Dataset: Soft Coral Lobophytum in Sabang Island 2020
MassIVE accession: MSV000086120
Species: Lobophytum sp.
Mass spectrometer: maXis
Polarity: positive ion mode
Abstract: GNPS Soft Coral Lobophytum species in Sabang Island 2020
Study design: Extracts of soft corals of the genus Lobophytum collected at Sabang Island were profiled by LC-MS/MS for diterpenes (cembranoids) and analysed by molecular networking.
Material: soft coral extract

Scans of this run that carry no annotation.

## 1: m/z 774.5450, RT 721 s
(95.053 6)
(104.075 7)
(107.057 5)
(120.937 32)
(121.074 6)
(145.971 7)
(163.985 49)
(184.050 7)
(207.045 5)
(307.288 21)
(308.285 7)
(414.271 4)
(445.265 9)
(463.219 25)
(464.219 5)
(611.537 8)
(612.541 5)
(633.523 43)
(634.525 19)
(651.536 10)
(731.500 100)
(732.504 46)
(733.508 13)
(770.625 7)
(771.611 44)
(772.572 54)
(772.613 37)
(774.546 96)

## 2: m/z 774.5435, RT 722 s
(97.033 6)
(120.937 32)
(145.973 12)
(163.985 75)
(176.973 6)
(184.051 5)
(203.162 10)
(207.045 6)
(210.092 7)
(307.286 20)
(387.244 6)
(414.267 6)
(427.253 7)
(445.265 13)
(463.220 23)
(464.214 10)
(611.546 9)
(633.518 42)
(634.519 22)
(652.537 6)
(731.502 92)
(732.503 52)
(733.511 7)
(771.551 7)
(771.616 38)
(772.570 55)
(772.615 39)
(774.542 100)

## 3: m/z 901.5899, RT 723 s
(515.246 2)
(531.237 11)
(532.234 8)
(533.249 3)
(559.231 8)
(563.261 26)
(564.266 12)
(565.245 3)
(565.279 4)
(590.262 4)
(591.179 3)
(591.259 93)
(592.263 37)
(593.269 9)
(594.265 4)
(597.453 2)
(607.264 4)
(608.254 3)
(622.283 21)
(623.285 85)
(624.289 30)
(625.284 9)
(869.559 22)
(870.562 8)
(871.560 5)
(898.688 3)
(899.706 6)
(901.590 100)

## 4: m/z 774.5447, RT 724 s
(104.076 4)
(107.054 4)
(109.071 4)
(120.938 33)
(145.973 10)
(163.985 58)
(176.972 7)
(207.048 5)
(307.289 20)
(308.294 4)
(414.269 5)
(427.250 4)
(445.266 6)
(463.220 20)
(464.223 12)
(611.542 13)
(612.539 5)
(633.522 37)
(634.526 19)
(635.525 4)
(651.534 6)
(652.544 4)
(731.500 100)
(732.505 40)
(733.503 11)
(771.612 36)
(772.577 32)
(774.543 81)

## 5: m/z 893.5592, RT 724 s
(539.240 100)
(540.242 40)
(541.244 8)
(583.229 4)
(615.255 29)
(616.263 14)
(617.262 5)
(893.560 56)

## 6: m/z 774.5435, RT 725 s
(97.033 4)
(97.070 3)
(120.937 21)
(145.972 13)
(163.985 63)
(176.971 4)
(184.051 5)
(307.288 21)
(308.291 6)
(414.264 4)
(427.251 3)
(445.264 5)
(463.218 21)
(464.224 5)
(611.540 8)
(612.550 3)
(633.524 37)
(634.526 17)
(635.527 5)
(651.530 9)
(652.532 4)
(731.501 100)
(732.503 53)
(733.506 13)
(771.611 26)
(772.518 3)
(772.578 22)
(774.546 100)

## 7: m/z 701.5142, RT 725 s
(226.934 2)
(293.123 100)
(294.127 16)
(295.131 3)
(317.162 5)
(318.168 2)
(359.284 3)
(645.509 2)
(699.537 9)
(699.608 2)
(701.513 97)

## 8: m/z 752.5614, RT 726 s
(81.037 3)
(95.053 7)
(107.056 5)
(119.056 8)
(121.072 5)
(135.056 4)
(135.091 5)
(157.078 3)
(171.095 5)
(175.125 6)
(203.161 9)
(213.147 4)
(237.090 3)
(269.214 8)
(287.226 4)
(294.304 8)
(307.289 9)
(330.270 5)
(349.191 7)
(361.265 100)
(362.268 36)
(363.270 5)
(392.283 26)
(393.288 6)
(611.542 11)
(612.542 5)
(749.567 4)
(750.616 4)

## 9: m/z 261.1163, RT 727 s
(105.041 3)
(147.058 4)
(151.048 3)
(175.013 3)
(189.070 4)
(261.116 100)

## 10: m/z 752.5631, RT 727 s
(95.054 4)
(109.071 3)
(117.042 2)
(119.056 6)
(121.073 4)
(129.027 3)
(131.058 3)
(133.074 5)
(135.090 4)
(145.076 3)
(161.109 3)
(171.097 2)
(175.125 4)
(203.161 13)
(204.164 3)
(269.212 7)
(294.304 10)
(307.286 15)
(308.292 3)
(330.267 3)
(361.265 100)
(362.270 23)
(363.271 5)
(392.286 25)
(393.288 5)
(466.328 3)
(611.539 10)
(612.541 5)

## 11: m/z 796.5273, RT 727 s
(104.075 1)
(124.910 2)
(132.073 1)
(167.957 10)
(181.063 1)
(184.052 28)
(185.057 2)
(185.970 6)
(223.083 1)
(226.004 2)
(234.094 1)
(349.203 1)
(350.200 1)
(753.481 3)
(754.484 2)
(755.491 1)
(793.421 1)
(793.509 1)
(793.636 1)
(794.425 1)
(794.510 1)
(794.619 1)
(796.525 100)

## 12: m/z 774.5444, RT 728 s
(93.037 3)
(95.053 6)
(97.034 3)
(120.937 35)
(135.090 4)
(145.972 10)
(163.985 75)
(176.971 6)
(184.052 5)
(307.288 23)
(308.293 5)
(414.270 5)
(427.256 5)
(445.267 8)
(463.217 26)
(464.218 8)
(611.538 12)
(612.546 6)
(633.524 42)
(634.525 20)
(635.529 5)
(651.533 6)
(731.500 100)
(732.504 54)
(733.506 12)
(771.615 6)
(772.577 7)
(774.543 100)

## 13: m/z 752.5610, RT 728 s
(81.035 2)
(93.038 3)
(95.052 2)
(107.054 3)
(119.056 5)
(121.073 4)
(129.028 3)
(131.059 3)
(133.074 4)
(135.090 2)
(145.076 2)
(157.077 2)
(203.160 11)
(269.211 5)
(287.225 2)
(294.303 8)
(295.306 2)
(307.288 10)
(308.293 3)
(330.269 3)
(361.265 100)
(362.269 27)
(363.271 3)
(392.286 24)
(393.288 7)
(466.325 3)
(611.540 9)
(612.542 4)

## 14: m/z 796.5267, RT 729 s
(104.076 1)
(124.910 1)
(167.957 10)
(184.052 52)
(185.057 4)
(185.969 3)
(349.201 1)
(735.523 1)
(753.487 4)
(754.484 1)
(793.659 1)
(794.606 1)
(794.648 1)
(796.526 100)

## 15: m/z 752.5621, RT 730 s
(91.021 4)
(93.037 4)
(95.053 4)
(107.055 3)
(109.071 3)
(119.056 5)
(121.073 4)
(129.027 3)
(131.058 3)
(133.075 5)
(135.090 3)
(147.092 3)
(171.094 3)
(203.160 11)
(204.163 3)
(269.213 5)
(294.303 10)
(307.288 12)
(308.291 4)
(330.269 4)
(361.265 100)
(362.269 27)
(363.272 3)
(392.286 27)
(393.288 6)
(466.325 3)
(611.540 9)
(612.543 5)

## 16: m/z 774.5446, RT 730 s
(95.054 3)
(120.938 29)
(121.072 4)
(145.972 11)
(163.985 68)
(176.970 3)
(184.053 8)
(203.161 3)
(307.289 19)
(308.294 7)
(414.267 4)
(427.251 3)
(445.267 8)
(463.218 25)
(464.222 7)
(611.540 11)
(612.544 6)
(633.521 42)
(634.526 19)
(635.532 6)
(651.532 7)
(731.500 100)
(732.504 49)
(733.509 14)
(771.612 4)
(772.571 5)
(772.614 3)
(774.544 97)

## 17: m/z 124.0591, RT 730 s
(62.893 7)
(77.004 5)
(83.027 45)
(95.030 7)
(106.033 8)
(107.028 5)
(121.063 7)
(122.067 17)
(124.059 100)

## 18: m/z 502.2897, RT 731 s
(81.035 10)
(91.022 11)
(93.037 15)
(101.039 7)
(105.040 18)
(107.055 9)
(117.040 7)
(119.058 11)
(121.073 7)
(129.027 16)
(131.056 12)
(133.075 19)
(135.092 6)
(143.059 9)
(145.077 13)
(147.091 14)
(161.110 6)
(175.125 6)
(184.869 18)
(199.124 7)
(203.159 17)
(226.935 10)
(252.861 18)
(269.212 8)
(330.273 8)
(361.264 100)
(362.268 33)
(485.329 6)

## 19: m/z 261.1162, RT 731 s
(107.019 3)
(107.045 4)
(131.059 4)
(137.032 4)
(143.060 5)
(147.054 5)
(150.051 4)
(154.055 6)
(161.072 7)
(164.084 9)
(177.067 5)
(186.027 6)
(189.071 9)
(204.082 4)
(218.151 5)
(219.100 4)
(220.150 9)
(245.138 7)
(259.153 6)
(259.267 5)
(261.117 100)

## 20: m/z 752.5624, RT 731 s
(91.021 3)
(93.037 3)
(95.053 4)
(107.055 3)
(119.057 5)
(121.072 4)
(129.027 5)
(131.059 4)
(133.074 6)
(135.091 3)
(171.094 4)
(203.160 13)
(269.214 6)
(294.303 11)
(295.307 3)
(307.288 14)
(308.292 3)
(330.268 4)
(361.265 100)
(362.269 25)
(363.271 4)
(392.286 29)
(393.289 7)
(466.324 4)
(611.540 9)
(612.543 4)
(687.482 3)
(689.498 4)

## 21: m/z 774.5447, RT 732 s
(95.053 3)
(120.937 25)
(121.073 3)
(135.089 3)
(145.972 10)
(158.942 4)
(163.985 71)
(176.971 5)
(184.053 14)
(203.163 3)
(226.935 20)
(307.288 25)
(308.293 4)
(362.918 3)
(414.268 4)
(445.265 5)
(463.219 28)
(464.221 6)
(611.539 12)
(612.542 7)
(633.522 39)
(634.528 19)
(635.527 4)
(651.531 8)
(731.501 100)
(732.504 50)
(733.510 13)
(774.543 94)

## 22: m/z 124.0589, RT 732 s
(62.894 2)
(64.888 3)
(66.990 2)
(77.002 3)
(79.019 4)
(83.026 26)
(84.029 3)
(95.029 2)
(96.032 1)
(106.035 4)
(107.029 13)
(108.034 2)
(108.054 2)
(109.050 2)
(121.062 5)
(122.066 11)
(124.059 100)

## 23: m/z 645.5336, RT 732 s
(81.034 3)
(93.038 3)
(95.052 3)
(97.071 4)
(121.072 2)
(126.005 3)
(135.090 2)
(158.941 3)
(226.935 5)
(256.250 7)
(262.238 26)
(263.241 4)
(264.255 76)
(265.257 15)
(280.250 33)
(281.255 8)
(500.479 39)
(501.480 18)
(502.495 92)
(503.497 30)
(504.501 8)
(518.492 41)
(519.494 17)
(520.505 100)
(521.510 33)
(522.513 6)
(627.521 3)
(628.524 3)

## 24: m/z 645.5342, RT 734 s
(93.037 2)
(95.053 2)
(97.069 2)
(109.071 3)
(121.074 4)
(126.004 5)
(252.252 2)
(256.249 6)
(262.238 32)
(263.243 5)
(264.255 77)
(265.258 13)
(280.250 40)
(281.252 8)
(500.479 45)
(501.483 16)
(502.496 100)
(503.500 34)
(504.500 8)
(518.490 47)
(519.493 18)
(520.507 97)
(521.509 40)
(522.516 7)
(627.521 6)

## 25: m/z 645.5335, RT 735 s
(81.035 2)
(83.052 2)
(95.052 4)
(97.069 3)
(121.071 4)
(126.005 2)
(135.090 3)
(149.107 3)
(256.250 7)
(262.239 33)
(263.242 6)
(264.254 81)
(265.258 15)
(280.250 35)
(281.254 10)
(282.266 4)
(500.480 49)
(501.486 19)
(502.495 95)
(503.498 40)
(504.503 5)
(518.490 52)
(519.493 19)
(520.505 100)
(521.511 34)
(522.513 10)
(625.507 3)
(627.522 5)

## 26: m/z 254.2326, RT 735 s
(81.036 3)
(83.053 5)
(97.071 3)
(100.081 5)
(109.071 7)
(115.935 8)
(121.061 3)
(133.948 3)
(137.106 4)
(137.936 3)
(159.075 2)
(172.062 6)
(192.858 6)
(210.199 5)
(212.219 100)
(212.878 3)
(213.223 17)
(233.882 4)
(254.233 14)

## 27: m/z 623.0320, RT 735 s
(289.931 4)
(290.914 4)
(331.945 7)
(351.953 6)
(393.965 15)
(413.971 10)
(415.965 9)
(455.982 14)
(457.978 4)
(475.991 15)
(477.985 30)
(540.004 75)
(541.006 11)
(558.015 22)
(623.032 100)

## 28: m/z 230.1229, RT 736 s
(65.996 2)
(82.030 3)
(100.927 7)
(104.919 2)
(107.030 29)
(108.035 4)
(116.922 11)
(117.930 12)
(118.938 32)
(119.947 4)
(120.935 5)
(124.059 79)
(125.063 7)
(128.935 10)
(129.945 3)
(131.034 3)
(134.935 6)
(136.934 3)
(145.929 6)
(148.061 25)
(149.057 24)
(150.933 7)
(163.943 2)
(172.063 4)
(189.093 16)
(190.096 3)
(213.094 2)
(230.123 100)

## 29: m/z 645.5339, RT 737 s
(93.038 3)
(97.071 5)
(107.055 4)
(121.073 5)
(122.074 3)
(126.003 4)
(135.089 4)
(256.248 4)
(262.239 35)
(263.241 8)
(264.254 68)
(265.256 22)
(280.251 37)
(281.256 10)
(282.271 3)
(500.479 58)
(501.484 16)
(502.495 100)
(503.498 39)
(504.501 9)
(518.490 60)
(519.497 21)
(520.507 88)
(521.509 32)
(522.511 11)
(625.505 3)
(627.524 8)
(644.011 9)

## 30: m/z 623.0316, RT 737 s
(289.934 4)
(331.943 7)
(351.950 4)
(353.945 5)
(393.962 16)
(413.970 9)
(415.967 11)
(455.984 13)
(457.978 4)
(475.991 16)
(477.987 26)
(540.005 76)
(541.006 9)
(558.016 20)
(623.032 100)

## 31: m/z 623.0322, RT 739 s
(289.929 4)
(331.944 9)
(351.949 5)
(393.962 14)
(413.970 9)
(415.967 10)
(455.984 13)
(457.979 4)
(475.991 14)
(477.986 30)
(478.988 4)
(540.004 71)
(541.009 8)
(558.016 22)
(623.033 100)

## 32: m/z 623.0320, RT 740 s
(289.932 5)
(331.946 8)
(351.952 5)
(353.948 4)
(393.964 15)
(413.970 11)
(415.967 12)
(455.982 13)
(457.977 5)
(475.990 14)
(477.986 30)
(540.004 78)
(541.005 8)
(558.016 26)
(623.032 100)

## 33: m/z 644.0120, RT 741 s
(121.073 13)
(135.088 7)
(188.898 7)
(214.897 21)
(232.912 13)
(250.921 15)
(262.240 34)
(264.255 67)
(265.258 14)
(266.897 10)
(280.251 50)
(281.250 9)
(290.912 9)
(325.204 19)
(326.207 9)
(327.221 22)
(380.887 9)
(500.480 40)
(501.484 16)
(502.494 85)
(503.496 44)
(518.491 50)
(519.495 17)
(520.504 100)
(521.509 37)
(522.516 8)
(641.552 7)
(644.010 42)

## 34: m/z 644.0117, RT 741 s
(97.071 7)
(214.897 21)
(230.871 8)
(232.910 12)
(250.919 14)
(262.240 22)
(264.254 67)
(265.256 14)
(280.250 32)
(318.864 9)
(325.203 40)
(326.207 14)
(327.218 14)
(336.882 8)
(339.186 11)
(341.201 19)
(359.181 8)
(484.848 7)
(492.835 7)
(500.477 38)
(501.478 12)
(502.493 83)
(503.494 42)
(518.494 40)
(519.491 21)
(520.504 100)
(521.510 26)
(644.013 73)

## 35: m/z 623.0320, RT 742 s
(289.930 5)
(331.943 9)
(351.951 6)
(373.956 4)
(393.963 17)
(413.971 11)
(415.967 11)
(455.982 12)
(457.979 5)
(475.990 15)
(477.986 30)
(540.004 84)
(541.006 8)
(558.016 25)
(623.032 100)

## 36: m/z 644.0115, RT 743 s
(162.987 6)
(210.955 8)
(214.900 12)
(232.914 10)
(244.902 7)
(248.886 9)
(250.927 7)
(262.234 14)
(264.255 33)
(270.900 6)
(280.250 30)
(325.201 32)
(326.209 15)
(327.186 6)
(327.217 22)
(339.184 9)
(341.199 19)
(342.202 9)
(343.210 8)
(387.176 6)
(500.481 34)
(502.495 59)
(503.511 12)
(518.493 34)
(519.490 16)
(520.504 50)
(521.509 24)
(644.013 100)

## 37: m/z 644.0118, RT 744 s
(162.983 5)
(174.877 5)
(230.874 7)
(232.913 11)
(244.903 11)
(248.883 11)
(250.924 9)
(262.238 23)
(264.252 15)
(266.894 10)
(278.886 7)
(280.249 16)
(318.869 5)
(325.203 66)
(326.206 20)
(327.217 47)
(339.182 20)
(341.200 25)
(343.211 7)
(500.487 19)
(501.487 7)
(502.488 20)
(503.500 14)
(518.488 12)
(519.492 8)
(520.507 23)
(521.506 15)
(644.011 100)

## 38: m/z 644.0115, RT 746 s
(214.902 8)
(232.912 6)
(248.883 5)
(250.924 7)
(260.876 5)
(262.237 7)
(264.257 13)
(266.893 11)
(278.887 6)
(280.245 5)
(323.185 8)
(324.185 6)
(325.203 64)
(326.202 11)
(327.183 5)
(327.218 29)
(328.218 7)
(339.182 26)
(341.200 37)
(342.207 8)
(445.328 5)
(502.486 12)
(503.503 11)
(518.500 9)
(519.497 6)
(520.511 5)
(638.119 6)
(644.010 100)

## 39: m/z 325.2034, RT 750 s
(170.844 25)
(172.839 47)
(188.859 23)
(189.857 12)
(190.852 34)
(198.852 9)
(198.880 9)
(200.853 18)
(201.844 13)
(202.853 18)
(206.869 17)
(208.862 36)
(215.881 9)
(218.850 10)
(224.880 42)
(226.878 100)
(232.840 17)
(236.863 16)
(238.876 12)
(244.854 13)
(246.848 21)
(252.876 15)
(254.871 14)
(263.862 11)
(264.860 15)
(280.875 9)
(282.869 15)
(325.201 73)
